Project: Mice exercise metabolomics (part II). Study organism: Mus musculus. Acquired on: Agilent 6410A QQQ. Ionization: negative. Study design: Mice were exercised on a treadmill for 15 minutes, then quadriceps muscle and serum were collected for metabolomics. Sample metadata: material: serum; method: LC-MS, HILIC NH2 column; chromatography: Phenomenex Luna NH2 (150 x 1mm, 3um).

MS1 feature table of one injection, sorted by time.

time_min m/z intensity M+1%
14.65 130.999 8.6e2 -
14.67 141.021 1.7e3 -
14.67 156.952 1.3e3 -
14.67 1031.979 8.6e2 -
14.69 133.001 1.4e3 -
14.70 417.077 1.0e3 -
14.70 195.040 9.0e2 -
14.70 416.276 8.4e2 -
14.70 289.914 7.9e2 -
14.70 284.273 7.4e2 -
14.72 285.053 9.7e2 -
14.72 272.891 9.1e2 -
14.72 209.072 8.7e2 -
14.75 327.023 1.2e3 -
14.75 138.945 1.1e3 -
14.75 176.987 8.7e2 -
14.75 192.074 8.5e2 -
14.75 435.284 7.9e2 -
14.77 459.308 8.9e2 -
14.77 361.196 8.1e2 -
14.77 248.051 7.6e2 -
14.79 249.041 1.8e3 -
14.79 180.994 7.6e2 -
14.79 134.978 7.4e2 -
14.80 313.935 1.7e3 -
14.80 407.284 1.1e3 -
14.80 326.033 8.9e2 -
14.82 197.000 8.6e2 -
14.84 199.174 8.6e2 -
14.84 261.139 8.6e2 -
14.87 416.273 1.2e3 -
14.89 310.908 1.8e3 -
14.89 214.920 1.2e3 -
14.90 143.111 1.4e3 -
14.92 132.941 8.9e2 -
14.92 261.134 8.5e2 -
14.94 434.300 1.1e3 -
14.95 126.909 1.8e3 -
14.99 253.025 1.0e3 -
14.99 339.042 7.7e2 -
14.99 198.959 7.6e2 -
15.00 806.991 1.0e3 -
15.02 209.940 9.4e2 -
15.02 267.069 8.5e2 -
15.02 352.861 8.0e2 -
15.02 1033.987 7.4e2 -
15.04 256.241 1.3e3 -
15.04 487.290 7.8e2 -
15.05 366.891 1.4e3 -
15.05 1031.974 7.9e2 -
15.07 135.034 9.2e2 -
15.07 416.273 8.5e2 -
15.09 272.890 1.4e3 -
15.09 155.952 1.3e3 -
15.10 287.916 1.6e3 -
15.10 174.061 1.0e3 -
15.10 170.837 8.5e2 -
15.12 313.934 1.4e3 -
15.14 325.021 1.4e3 -
15.14 171.143 1.1e3 -
15.14 134.975 8.0e2 -
15.14 132.938 8.0e2 -
15.14 196.996 7.7e2 -
15.15 224.168 9.5e2 -
15.15 274.055 7.8e2 -
15.17 227.203 9.3e2 -
15.19 209.072 1.2e3 -
15.19 195.038 1.0e3 -
15.20 235.117 7.8e2 -
15.22 122.971 1.0e3 -
15.22 253.022 8.7e2 -
15.22 274.885 7.8e2 -
15.24 289.913 8.4e2 -
15.24 430.975 8.0e2 -
15.24 607.390 7.5e2 -
15.25 116.965 1.6e3 -
15.25 195.909 8.6e2 -
15.27 156.953 1.3e3 -
15.27 461.292 1.0e3 -
15.27 538.963 8.1e2 -
15.29 339.036 9.6e2 -
15.30 176.984 1.1e3 -
15.32 416.271 1.1e3 -
15.32 214.921 1.1e3 -
15.32 195.914 1.0e3 -
15.32 129.096 9.3e2 -
15.32 339.041 7.6e2 -
15.34 174.064 1.3e3 -
15.34 488.967 1.2e3 -
15.34 417.076 1.0e3 -
15.34 133.002 1.0e3 -
15.35 209.940 1.5e3 -
15.35 380.979 1.1e3 -
15.37 459.293 9.8e2 -
15.39 233.050 1.7e3 -
15.39 503.270 8.9e2 -
15.39 463.269 8.7e2 -
15.39 379.213 7.8e2 -
15.40 310.909 1.7e3 -
15.40 350.863 7.4e2 -
